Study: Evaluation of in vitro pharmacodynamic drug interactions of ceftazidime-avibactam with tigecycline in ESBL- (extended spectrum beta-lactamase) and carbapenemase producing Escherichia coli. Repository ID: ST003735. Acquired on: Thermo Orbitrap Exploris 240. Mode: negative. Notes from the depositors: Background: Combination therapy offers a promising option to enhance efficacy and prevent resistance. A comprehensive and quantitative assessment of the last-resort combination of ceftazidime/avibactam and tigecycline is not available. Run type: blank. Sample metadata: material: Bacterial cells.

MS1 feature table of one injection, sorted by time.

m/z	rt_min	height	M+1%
225.0897	18.83	5.2e4	-
190.0737	18.83	4.8e4	-
205.0734	18.83	4.8e4	-
121.0409	18.83	4.7e4	-
200.0944	18.83	4.7e4	-
184.0632	18.83	4.7e4	-
185.0835	18.83	4.6e4	-
202.0737	18.83	4.5e4	-
173.0471	18.83	4.4e4	-
108.0569	18.83	4.3e4	-
214.0737	18.83	4.2e4	-
160.0519	18.83	4.0e4	-
161.0473	18.83	4.0e4	-
178.0625	18.83	3.7e4	-
125.0358	18.83	3.6e4	-
99.0201	18.83	3.6e4	-
79.0303	18.83	3.5e4	-
228.0893	18.83	3.3e4	-
237.0897	18.83	3.2e4	-
156.0569	18.83	3.0e4	-
165.0784	18.83	2.9e4	-
204.0892	18.83	2.9e4	-
164.0831	18.83	2.7e4	-
191.0942	18.83	2.7e4	-
211.0740	18.83	2.6e4	-
198.0787	18.84	8.4e4	-
183.0679	18.84	5.9e4	-
210.0787	18.84	5.4e4	-
212.0943	18.84	4.7e4	-
216.0893	18.84	4.4e4	-
187.0627	18.84	3.6e4	-
201.0783	18.84	3.5e4	-
196.0631	18.84	2.9e4	-
194.9092	18.87	7.7e4	-
194.9130	18.87	3.2e4	-
171.0679	18.89	1.6e5	-
186.0788	18.89	9.7e4	-
225.0896	18.89	6.0e4	-
185.0835	18.89	4.9e4	-
183.0678	18.89	4.7e4	-
85.0296	18.90	1.6e5	-
94.9807	18.91	3.0e5	-
119.0171	18.91	2.8e5	-
136.8633	18.91	3.7e4	-
171.8320	18.92	1.1e5	-
65.0146	18.93	6.0e5	-
106.0412	18.94	1.6e6	5
107.0364	18.94	1.4e5	-
163.0627	18.94	1.0e5	-
145.0522	18.94	8.0e4	-
198.0787	18.94	6.4e4	-
173.0836	18.94	4.4e4	-
162.0675	18.94	4.3e4	-
194.9740	18.94	3.2e4	-
155.0019	18.95	8.4e5	-
158.9120	18.97	3.2e4	-
141.0171	19.01	4.9e5	-
61.9877	19.01	6.2e4	-
106.0412	19.02	1.1e6	-
61.9952	19.02	3.1e4	-
167.8369	19.04	2.9e5	-
155.0019	19.06	8.3e5	-
141.0171	19.06	4.6e5	-
194.9118	19.06	3.2e4	-
107.0364	19.07	3.1e5	-
131.0364	19.07	1.1e5	-
148.0518	19.07	1.1e5	-
108.0568	19.07	4.6e4	-
65.0146	19.08	1.2e6	-
124.0518	19.08	2.3e5	-
132.0569	19.08	2.3e5	-
118.0412	19.08	1.6e5	-
90.0098	19.08	1.1e5	-
67.0302	19.08	1.0e5	-
66.0098	19.08	1.0e5	-
65.9986	19.08	9.5e4	-
122.0361	19.08	9.2e4	-
104.0255	19.08	7.9e4	-
144.0569	19.08	7.8e4	-
134.0725	19.08	6.2e4	-
149.0471	19.08	4.7e4	-
108.0204	19.08	4.5e4	-
93.0095	19.08	3.5e4	-
169.0522	19.08	2.7e4	-
146.0361	19.08	2.7e4	-
109.0408	19.10	4.6e5	7
91.0302	19.10	4.3e5	-
145.0521	19.10	2.8e5	-
92.0255	19.10	2.0e5	-
130.0412	19.10	1.9e5	-
133.0521	19.10	1.4e5	-
123.0565	19.10	1.2e5	-
116.0256	19.10	1.1e5	-
136.0518	19.10	1.0e5	-
105.0460	19.10	1.0e5	-
142.0412	19.10	3.5e4	-
167.8369	19.13	3.2e5	-
171.8320	19.13	1.2e5	-
136.8633	19.13	4.4e4	-
76.9701	19.14	3.7e4	-
73.0296	19.15	7.0e5	-
107.0364	19.17	3.7e5	-
171.0679	19.17	2.6e5	-
145.0521	19.17	2.4e5	-
186.0788	19.17	1.9e5	-
131.0364	19.17	1.1e5	-
172.0631	19.17	1.0e5	-
173.0834	19.17	1.0e5	-
225.0896	19.17	8.8e4	-
189.0784	19.17	8.3e4	-
185.0835	19.17	7.5e4	-
200.0943	19.17	6.7e4	-
174.0786	19.17	4.6e4	-
228.0892	19.17	4.1e4	-
227.1053	19.17	3.7e4	-
194.8999	19.17	2.9e4	-
199.0739	19.17	2.7e4	-
176.0832	19.17	2.6e4	-
136.8633	19.19	3.8e4	-
94.9807	19.20	3.8e5	-
194.9005	19.20	2.7e4	-
141.0171	19.21	4.9e5	-
167.8369	19.22	3.4e5	-
173.0471	19.22	4.6e4	-
187.0628	19.22	4.1e4	-
65.0146	19.24	1.4e6	-
159.0678	19.24	2.1e5	-
186.0787	19.24	1.9e5	-
198.0787	19.24	1.3e5	-
213.0896	19.24	1.2e5	-
90.0098	19.24	1.1e5	-
175.0627	19.24	1.1e5	-
225.0896	19.24	1.0e5	-
173.0834	19.24	1.0e5	-
183.0678	19.24	9.1e4	-
184.0631	19.24	8.6e4	-
210.0787	19.24	8.1e4	-
162.0675	19.24	7.4e4	-
212.0944	19.24	7.3e4	-
190.0737	19.24	6.6e4	-
69.0095	19.24	6.6e4	-
196.0630	19.24	6.1e4	-
239.1051	19.24	5.8e4	-
202.0737	19.24	5.5e4	-
216.0892	19.24	5.4e4	-
161.0472	19.24	5.4e4	-
237.0896	19.24	5.3e4	-
108.0568	19.24	5.1e4	-
188.0944	19.24	4.9e4	-
160.0518	19.24	4.8e4	-
121.0409	19.24	4.7e4	-
156.0569	19.24	4.7e4	-
224.0944	19.24	4.5e4	-
174.0787	19.24	4.1e4	-
201.0784	19.24	3.9e4	-
243.1001	19.24	3.8e4	-
158.0726	19.24	3.7e4	-
230.1049	19.24	3.5e4	-
204.0892	19.24	3.4e4	-
241.0846	19.24	3.2e4	-
170.0474	19.24	3.1e4	-
255.1002	19.24	3.1e4	-
223.0739	19.24	2.9e4	-
61.0182	19.27	1.9e6	-
109.0408	19.27	4.4e5	-
107.0364	19.27	3.0e5	-
145.0522	19.27	2.4e5	-
132.0569	19.27	2.2e5	-
163.0628	19.27	1.8e5	-
130.0412	19.27	1.8e5	-
120.0569	19.27	1.5e5	-
82.0299	19.27	1.4e5	-
66.0098	19.27	1.3e5	-
133.0521	19.27	1.2e5	-
148.0518	19.27	1.2e5	-
131.0365	19.27	1.2e5	-
136.0518	19.27	1.1e5	-
97.0408	19.27	1.1e5	-
123.0565	19.27	1.1e5	-
134.0362	19.27	1.1e5	-
121.0521	19.27	1.1e5	-
105.0459	19.27	1.1e5	-
147.0678	19.27	9.7e4	-
95.0252	19.27	8.6e4	-
150.0675	19.27	8.5e4	-
138.0675	19.27	8.0e4	-
144.0569	19.27	7.5e4	-
107.0252	19.27	7.1e4	-
108.0204	19.27	6.6e4	-
96.0568	19.27	6.5e4	-
116.0256	19.27	6.5e4	-
104.0256	19.27	5.7e4	-
149.0471	19.27	5.4e4	-
81.0459	19.27	4.5e4	-
146.0726	19.27	4.4e4	-
160.0630	19.27	3.4e4	-
94.0048	19.27	2.7e4	-
194.9116	19.28	2.8e4	-
141.0171	19.29	4.9e5	-
167.8369	19.29	3.3e5	-
155.0019	19.30	8.6e5	-
61.0207	19.30	5.3e4	-
136.8634	19.30	3.8e4	-
701.4933	19.38	4.0e4	-
155.0019	19.39	8.2e5	-
61.9892	19.40	7.2e4	-
136.8634	19.42	4.2e4	-
107.0364	19.43	3.3e5	-
130.0412	19.43	1.6e5	-
148.0518	19.43	1.0e5	-
131.0364	19.43	8.9e4	-
134.0725	19.43	6.5e4	-
161.0835	19.43	4.6e4	-
194.9116	19.43	2.6e4	-
65.0146	19.44	7.9e5	-
186.0787	19.44	1.8e5	-
159.0679	19.44	1.3e5	-
198.0786	19.44	1.2e5	-
213.0896	19.44	1.0e5	-
172.0630	19.44	8.7e4	-
173.0835	19.44	8.6e4	-
210.0787	19.44	8.1e4	-
175.0627	19.44	8.0e4	-
189.0784	19.44	7.5e4	-
200.0943	19.44	7.1e4	-
183.0678	19.44	6.5e4	-
184.0631	19.44	6.5e4	-
162.0675	19.44	6.3e4	-
185.0835	19.44	5.8e4	-
237.0896	19.44	5.0e4	-
194.9094	19.44	4.9e4	-
156.0569	19.44	4.4e4	-
216.0893	19.44	4.3e4	-
165.0784	19.44	4.1e4	-
251.1052	19.44	3.1e4	-
61.0205	19.45	5.3e4	-
132.8680	19.46	1.7e5	-
141.0171	19.47	4.7e5	-
83.0251	19.50	1.5e6	-
109.0408	19.50	6.9e5	4
91.0302	19.50	6.8e5	4
145.0521	19.50	5.0e5	7
132.0569	19.50	4.3e5	-
124.0518	19.50	3.5e5	-
130.0412	19.50	3.2e5	-
92.0255	19.50	3.1e5	-
131.0365	19.50	2.6e5	-
120.0568	19.50	2.5e5	-
133.0521	19.50	2.3e5	-
118.0412	19.50	2.2e5	-
159.0678	19.50	2.0e5	7
82.0299	19.50	1.9e5	-
148.0518	19.50	1.8e5	-
97.0408	19.50	1.7e5	-
105.0459	19.50	1.6e5	-
67.0302	19.50	1.6e5	-
123.0565	19.50	1.6e5	-
65.9986	19.50	1.5e5	-
150.0675	19.50	1.4e5	-
116.0255	19.50	1.4e5	-
147.0678	19.50	1.4e5	-
90.0098	19.50	1.3e5	-
104.0256	19.50	1.1e5	-
144.0569	19.50	1.1e5	-
134.0725	19.50	1.0e5	-
108.0204	19.50	9.5e4	-
96.0568	19.50	8.7e4	-
79.0302	19.50	8.1e4	-
146.0726	19.50	7.0e4	-
142.0412	19.50	6.2e4	-
137.0358	19.50	4.9e4	-
134.0599	19.50	4.5e4	-
99.0201	19.50	4.5e4	-
178.0624	19.50	4.5e4	-
135.0565	19.50	4.2e4	-
164.0831	19.50	4.0e4	-
155.0365	19.50	3.6e4	-
115.0514	19.50	3.5e4	-
143.0365	19.50	3.3e4	-
133.0409	19.50	3.2e4	-
146.0362	19.50	2.6e4	-
98.0361	19.50	2.6e4	-
117.0460	19.50	2.6e4	-
107.0364	19.51	5.4e5	-
68.0142	19.51	3.1e5	-
66.0098	19.51	3.0e5	-
163.0627	19.51	2.3e5	-
121.0521	19.51	1.5e5	-
136.0518	19.51	1.3e5	-
110.0361	19.51	1.2e5	-
134.0361	19.51	1.2e5	-
107.0252	19.51	1.1e5	-
122.0361	19.51	1.1e5	-
95.0252	19.51	1.0e5	-
138.0674	19.51	8.9e4	-
162.0675	19.51	8.2e4	-
177.0784	19.51	7.9e4	-
108.0568	19.51	7.5e4	-
149.0470	19.51	6.7e4	-
81.0459	19.51	6.5e4	-
69.0095	19.51	6.4e4	-
121.0409	19.51	6.1e4	-
202.0736	19.51	5.9e4	-
93.0095	19.51	5.9e4	-
187.0627	19.51	5.8e4	-
94.0048	19.51	5.0e4	-
117.0208	19.51	4.8e4	-
161.0472	19.51	4.5e4	-
158.0474	19.51	4.3e4	-
125.0358	19.51	3.8e4	-
135.0314	19.51	3.2e4	-
199.0739	19.51	2.9e4	-
119.0252	19.51	2.8e4	-
139.0514	19.51	2.6e4	-
229.0844	19.52	3.3e4	-
94.9807	19.53	4.0e5	-
171.0678	19.54	3.5e5	12
186.0788	19.54	2.1e5	-
198.0787	19.54	1.7e5	11
213.0896	19.54	1.5e5	-
172.0631	19.54	1.5e5	-
225.0896	19.54	1.3e5	-
173.0835	19.54	1.2e5	-
210.0787	19.54	1.1e5	-
175.0627	19.54	1.1e5	-
185.0835	19.54	1.1e5	-
200.0943	19.54	1.0e5	-
237.0896	19.54	1.0e5	-
183.0678	19.54	1.0e5	-
189.0784	19.54	9.4e4	-
212.0943	19.54	9.4e4	-
184.0631	19.54	9.2e4	-
239.1053	19.54	8.0e4	-
196.0631	19.54	7.9e4	-
169.0521	19.54	6.9e4	-
216.0893	19.54	6.6e4	-
214.0736	19.54	6.5e4	-
188.0944	19.54	6.4e4	-
156.0570	19.54	6.0e4	-
173.0471	19.54	5.8e4	-
224.0944	19.54	5.8e4	-
227.1053	19.54	5.8e4	-
252.1004	19.54	5.7e4	-
228.0893	19.54	5.5e4	-
160.0518	19.54	5.4e4	-
255.1001	19.54	5.3e4	-
197.0835	19.54	4.8e4	-
251.1052	19.54	4.8e4	-
174.0787	19.54	4.8e4	-
230.1049	19.54	4.7e4	-
182.0475	19.54	4.5e4	-
223.0740	19.54	4.5e4	-
201.0784	19.54	4.3e4	-
211.0739	19.54	4.2e4	-
158.0725	19.54	4.0e4	-
174.0675	19.54	3.8e4	-
214.1100	19.54	3.7e4	-
203.0941	19.54	3.5e4	-
264.1006	19.54	3.5e4	-
222.0785	19.54	3.4e4	-
242.1049	19.54	3.3e4	-
188.0580	19.54	3.3e4	-
195.0678	19.54	3.1e4	-
172.0518	19.54	3.1e4	-
191.0940	19.54	3.0e4	-
241.0845	19.54	2.9e4	-
181.0523	19.54	2.8e4	-
187.0739	19.54	2.7e4	-
278.1161	19.54	2.7e4	-
226.0737	19.54	2.6e4	-
170.0475	19.55	2.9e4	-
171.8320	19.56	1.4e5	-
293.1720	19.56	2.8e4	-
167.8369	19.57	4.2e5	-
83.0251	19.58	1.0e6	-
65.0146	19.58	1.0e6	-
119.0171	19.58	3.5e5	-
131.0364	19.58	1.1e5	-
106.0387	19.58	3.6e4	-
141.0171	19.59	4.8e5	-
94.9807	19.59	3.7e5	-
136.8634	19.59	4.5e4	-
94.9807	19.62	4.2e5	-
204.9349	19.62	2.8e4	-
213.0896	19.64	8.5e4	-
185.0836	19.64	8.2e4	-
212.0944	19.64	7.8e4	-
184.0631	19.64	6.0e4	-
237.0897	19.64	4.9e4	-
239.1052	19.64	4.5e4	-
243.1001	19.64	3.5e4	-
218.1049	19.64	2.8e4	-
136.8633	19.67	4.4e4	-
293.1719	19.68	3.3e4	-
167.8369	19.70	3.9e5	-
73.0296	19.71	8.8e5	-
136.8634	19.72	4.0e4	-
107.0364	19.73	4.0e5	-
145.0521	19.73	2.8e5	-
132.0569	19.73	2.6e5	-
